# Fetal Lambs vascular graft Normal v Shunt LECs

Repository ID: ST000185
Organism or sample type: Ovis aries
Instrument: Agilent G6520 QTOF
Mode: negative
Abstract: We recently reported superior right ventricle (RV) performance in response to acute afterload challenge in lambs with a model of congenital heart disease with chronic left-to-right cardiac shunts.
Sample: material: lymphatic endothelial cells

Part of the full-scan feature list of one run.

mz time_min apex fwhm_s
208.070 33.35 1.2e3 88
172.829 33.35 1.1e3 49
223.022 33.35 9.9e2 115
276.946 33.37 1.5e3 122
135.971 33.37 1.5e3 115
247.057 33.37 1.1e3 9
470.889 33.38 7.8e2 22
1006.021 33.38 7.7e2 78
241.216 33.40 1.3e3 96
187.007 33.40 1.2e3 25
422.847 33.40 8.4e2 19
414.835 33.40 8.3e2 10
171.101 33.42 1.1e3 32
285.100 33.42 1.1e3 33
498.878 33.42 9.8e2 60
434.879 33.42 8.7e2 16
398.850 33.43 7.9e2 25
297.151 33.45 7.9e2 24
266.149 33.47 8.0e2 12
277.208 33.48 1.1e3 13
286.912 33.48 1.1e3 57
352.852 33.50 7.9e2 9
408.861 33.52 1.4e3 46
445.192 33.52 1.1e3 11
321.211 33.52 9.0e2 75
304.989 33.53 1.5e3 16
180.999 33.53 9.2e2 15
330.975 33.53 8.1e2 14
486.943 33.53 7.7e2 10
295.228 33.55 9.7e2 19
474.851 33.55 9.1e2 13
209.003 33.55 8.6e2 23
438.856 33.57 1.5e3 19
691.975 33.57 1.3e3 47
361.014 33.57 9.5e2 19
440.853 33.57 8.9e2 14
230.988 33.57 8.7e2 20
365.018 33.57 8.0e2 11
269.243 33.57 7.9e2 29
177.041 33.58 1.2e3 69
396.860 33.58 1.2e3 25
807.988 33.58 1.1e3 19
414.825 33.58 1.0e3 12
249.978 33.58 8.8e2 10
402.972 33.58 8.6e2 20
304.985 33.60 1.2e3 13
336.897 33.60 1.1e3 48
323.009 33.60 9.6e2 41
1161.973 33.60 9.0e2 36
235.180 33.62 1.1e3 15
305.218 33.63 1.4e3 15
216.926 33.63 1.4e3 57
129.091 33.63 1.2e3 126
319.230 33.63 1.2e3 48
352.858 33.63 8.9e2 7
293.183 33.65 1.1e3 9
470.878 33.65 9.5e2 13
194.936 33.67 1.2e3 37
247.054 33.67 1.1e3 11
396.854 33.68 1.1e3 52
436.859 33.70 1.2e3 12
277.194 33.70 1.0e3 8
422.853 33.72 8.6e2 14
249.147 33.72 8.3e2 4
173.958 33.73 9.8e2 40
1036.071 33.73 7.7e2 111
138.019 33.75 8.6e2 27
438.860 33.78 1.2e3 8
194.938 33.78 1.1e3 9
424.838 33.78 9.7e2 50
222.026 33.78 9.4e2 9
241.971 33.80 8.8e2 11
168.835 33.80 7.9e2 22
1042.031 33.80 7.8e2 52
286.975 33.82 9.2e2 9
230.983 33.82 8.6e2 13
406.860 33.83 8.4e2 10
304.988 33.85 1.4e3 40
258.919 33.85 1.1e3 36
482.936 33.85 8.7e2 13
867.009 33.85 8.5e2 9
138.941 33.85 8.3e2 14
436.859 33.87 1.2e3 8
286.915 33.87 1.0e3 17
250.017 33.87 8.2e2 10
241.216 33.88 1.0e3 8
280.233 33.88 1.0e3 6
293.186 33.88 1.0e3 8
440.855 33.88 1.0e3 12
202.029 33.88 8.2e2 6
292.892 33.90 1.3e3 45
285.099 33.90 1.1e3 8
181.003 33.90 9.1e2 38
351.229 33.90 8.3e2 50
305.215 33.92 1.6e3 12
434.867 33.92 9.9e2 9
396.217 33.92 8.8e2 29
365.017 33.92 8.7e2 16
438.855 33.93 1.3e3 14
180.997 33.93 8.0e2 16
352.850 33.95 8.7e2 5
187.007 33.97 1.1e3 11
319.231 33.98 1.5e3 43
1176.231 33.98 9.4e2 13
130.992 33.98 9.1e2 39
297.154 33.98 7.9e2 11
196.879 34.00 1.1e3 11
780.028 34.00 1.0e3 59
412.843 34.02 1.4e3 27
277.209 34.02 9.1e2 8
188.938 34.02 8.0e2 10
194.885 34.03 1.6e3 23
269.247 34.03 9.1e2 32
544.967 34.03 7.9e2 30
323.007 34.05 1.0e3 21
352.853 34.05 9.1e2 13
484.946 34.05 8.1e2 10
134.873 34.05 8.0e2 7
194.935 34.07 1.4e3 29
285.102 34.07 1.1e3 7
171.101 34.07 8.3e2 4
192.882 34.08 1.5e3 73
249.153 34.08 1.0e3 14
202.033 34.08 8.5e2 14
121.033 34.10 1.5e3 20
196.876 34.10 1.1e3 6
277.203 34.10 9.1e2 11
432.902 34.10 7.9e2 12
969.003 34.12 1.2e3 102
414.830 34.12 9.7e2 23
138.869 34.12 8.1e2 12
158.124 34.12 7.9e2 6
305.218 34.13 1.5e3 27
1008.030 34.13 1.1e3 47
406.864 34.13 1.1e3 50
249.976 34.13 9.4e2 21
250.018 34.13 8.7e2 13
1032.982 34.13 8.0e2 54
204.907 34.13 7.9e2 12
997.019 34.15 1.4e3 13
235.181 34.15 1.1e3 24
445.203 34.17 1.0e3 7
468.892 34.17 9.9e2 20
293.183 34.18 1.3e3 6
241.217 34.18 1.2e3 35
187.008 34.18 1.1e3 31
247.055 34.18 1.1e3 20
997.007 34.20 1.5e3 19
286.912 34.20 1.0e3 25
252.903 34.22 1.4e3 115
424.843 34.22 9.6e2 7
180.999 34.23 8.5e2 10
194.890 34.25 1.4e3 18
323.014 34.25 8.5e2 4
235.182 34.25 8.3e2 5
434.876 34.25 8.2e2 10
174.957 34.27 9.4e2 19
230.985 34.27 9.4e2 17
286.973 34.27 8.2e2 25
422.843 34.28 9.9e2 21
262.927 34.28 8.0e2 12
170.832 34.30 1.5e3 97
218.925 34.30 1.1e3 36
137.036 34.30 7.9e2 7
438.857 34.32 1.3e3 52
440.851 34.32 1.1e3 13
496.880 34.32 7.8e2 7
209.004 34.33 9.7e2 62
254.901 34.35 1.5e3 34
412.842 34.35 1.3e3 37
691.975 34.35 1.1e3 32
285.099 34.37 1.2e3 22
171.101 34.37 9.2e2 10
436.863 34.38 1.4e3 26
202.987 34.40 1.5e3 23
470.891 34.40 8.6e2 11
136.937 34.43 1.5e3 36
293.186 34.43 1.3e3 8
305.215 34.45 1.4e3 17
277.204 34.47 9.7e2 7
158.918 34.47 9.5e2 6
352.849 34.47 8.6e2 16
336.978 34.47 7.8e2 23
177.043 34.48 9.8e2 10
434.883 34.48 8.5e2 17
416.810 34.48 8.5e2 10
194.885 34.50 1.5e3 19
171.102 34.50 1.0e3 7
414.822 34.50 9.2e2 18
396.853 34.50 9.1e2 14
297.152 34.50 8.7e2 33
402.979 34.50 8.0e2 7
174.958 34.50 7.8e2 7
201.112 34.52 1.4e3 29
196.876 34.52 1.1e3 16
342.961 34.52 9.8e2 55
222.027 34.52 9.1e2 48
185.155 34.52 8.1e2 29
445.196 34.53 1.2e3 16
323.011 34.53 1.1e3 16
440.856 34.53 9.5e2 15
121.032 34.55 1.4e3 15
445.189 34.55 1.2e3 11
168.835 34.57 7.7e2 34
293.183 34.58 1.2e3 7
361.004 34.58 8.7e2 5
319.229 34.62 1.2e3 6
181.004 34.62 9.0e2 17
121.036 34.63 1.4e3 9
434.876 34.63 9.4e2 9
278.944 34.65 1.3e3 65
305.220 34.65 1.2e3 10
249.150 34.65 8.5e2 10
194.935 34.67 1.3e3 12
188.938 34.67 8.6e2 17
158.919 34.67 8.1e2 13
249.973 34.68 9.4e2 20
202.030 34.70 9.2e2 20
269.247 34.70 8.0e2 24
186.971 34.73 9.1e2 7
440.851 34.73 8.4e2 25
121.032 34.75 1.2e3 7
252.901 34.75 1.2e3 15
402.974 34.75 8.9e2 17
208.933 34.77 9.0e2 17
258.916 34.77 8.4e2 6
319.233 34.78 1.1e3 12
402.980 34.78 8.4e2 13
470.889 34.78 8.4e2 12
218.927 34.82 9.5e2 15
184.961 34.82 8.6e2 51
201.112 34.85 1.4e3 10
336.898 34.85 8.5e2 17
181.001 34.88 8.0e2 12
247.057 34.90 1.2e3 27
486.945 34.90 1.0e3 8
336.894 34.92 7.8e2 4
